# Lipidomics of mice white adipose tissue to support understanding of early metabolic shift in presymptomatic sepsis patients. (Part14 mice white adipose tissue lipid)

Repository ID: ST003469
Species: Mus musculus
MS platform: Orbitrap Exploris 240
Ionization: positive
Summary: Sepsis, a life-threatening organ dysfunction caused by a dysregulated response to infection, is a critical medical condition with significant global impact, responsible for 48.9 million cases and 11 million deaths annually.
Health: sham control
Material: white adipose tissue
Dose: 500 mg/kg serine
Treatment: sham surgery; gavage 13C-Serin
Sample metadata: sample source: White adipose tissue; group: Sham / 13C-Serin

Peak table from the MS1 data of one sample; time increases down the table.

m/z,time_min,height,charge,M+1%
493.461,6.57,1.1e6,-,-
738.506,6.57,8.9e5,1,50
579.106,6.57,7.2e5,1,47
832.585,6.58,6.2e6,1,53
570.547,6.58,2.5e6,1,39
698.536,6.58,1.7e6,1,43
589.480,6.58,8.9e5,-,-
684.524,6.59,2.1e6,1,45
425.399,6.59,1.2e6,1,25
615.403,6.59,1.0e6,1,32
816.587,6.59,7.9e5,1,59
611.507,6.59,7.8e5,-,-
688.527,6.60,5.7e6,1,44
794.569,6.60,4.6e6,1,48
672.520,6.60,3.1e6,1,50
882.601,6.60,2.6e6,1,52
776.522,6.60,8.2e5,1,33
524.431,6.60,7.3e5,-,-
776.559,6.61,5.9e6,1,52
734.569,6.61,4.2e6,1,48
706.538,6.61,3.9e6,1,47
812.616,6.61,3.9e6,1,57
566.478,6.61,3.1e6,1,29
778.535,6.61,3.0e6,1,44
730.537,6.61,2.4e6,1,54
700.491,6.61,2.2e6,1,30
765.525,6.61,1.9e6,-,-
692.583,6.61,1.8e6,1,50
790.536,6.61,1.8e6,1,66
700.551,6.61,1.5e6,1,47
641.475,6.61,1.4e6,1,45
571.434,6.61,1.4e6,1,42
590.477,6.61,1.3e6,1,43
761.592,6.61,1.0e6,-,-
710.510,6.61,8.9e5,-,-
397.754,6.61,8.3e5,2,63
858.600,6.61,8.2e5,1,59
550.483,6.61,8.0e5,1,45
664.552,6.61,7.9e5,1,33
722.570,6.62,5.6e6,1,47
616.493,6.62,3.0e6,1,41
708.497,6.62,2.2e6,1,47
670.480,6.62,2.1e6,1,34
780.551,6.62,1.8e6,-,-
720.495,6.62,1.5e6,1,43
714.507,6.62,1.4e6,-,-
621.448,6.62,1.3e6,1,30
419.388,6.62,1.0e6,-,-
684.494,6.62,8.1e5,1,50
719.573,6.62,7.3e5,-,-
534.488,6.63,1.7e6,1,34
552.499,6.63,1.5e6,1,43
826.595,6.63,9.3e5,1,47
810.601,6.65,2.8e6,1,49
524.467,6.65,2.5e6,1,39
715.510,6.65,1.2e6,-,-
574.480,6.65,1.0e6,1,41
202.078,6.66,5.7e6,1,13
371.265,6.66,2.7e6,2,44
712.525,6.66,2.4e6,1,41
584.465,6.66,2.1e6,1,47
723.516,6.66,1.8e6,-,-
904.591,6.66,1.7e6,1,50
788.559,6.66,1.5e6,1,68
295.227,6.66,1.3e6,-,-
529.423,6.66,1.1e6,-,-
589.422,6.66,1.0e6,-,-
728.558,6.66,8.6e5,1,47
781.555,6.66,8.1e5,-,-
447.420,6.66,7.5e5,-,-
715.470,6.66,7.1e5,2,58
736.527,6.66,6.9e5,1,55
804.552,6.67,1.9e6,1,56
738.544,6.67,1.5e6,1,47
719.009,6.67,1.3e6,2,68
203.086,6.67,1.3e6,-,-
507.440,6.67,1.1e6,1,43
459.420,6.67,9.7e5,1,30
707.588,6.67,9.3e5,-,-
723.050,6.67,9.0e5,-,-
754.574,6.67,7.1e5,-,-
463.415,6.68,1.0e6,-,-
725.557,6.69,6.2e6,1,36
437.399,6.69,2.8e6,1,31
454.426,6.69,2.4e6,1,28
718.479,6.69,1.7e6,1,22
1391.987,6.69,1.5e6,1,59
524.504,6.69,9.1e5,1,30
433.404,6.70,3.0e6,1,33
522.488,6.70,2.5e6,-,-
499.412,6.70,2.5e6,1,32
239.237,6.70,2.4e6,1,21
1399.065,6.70,1.2e6,1,102
659.492,6.70,1.1e6,2,77
468.441,6.70,1.1e6,1,35
1406.146,6.70,8.9e5,1,98
678.540,6.70,8.6e5,-,-
482.457,6.70,8.0e5,-,-
618.473,6.71,1.7e6,1,37
641.553,6.71,1.0e6,-,-
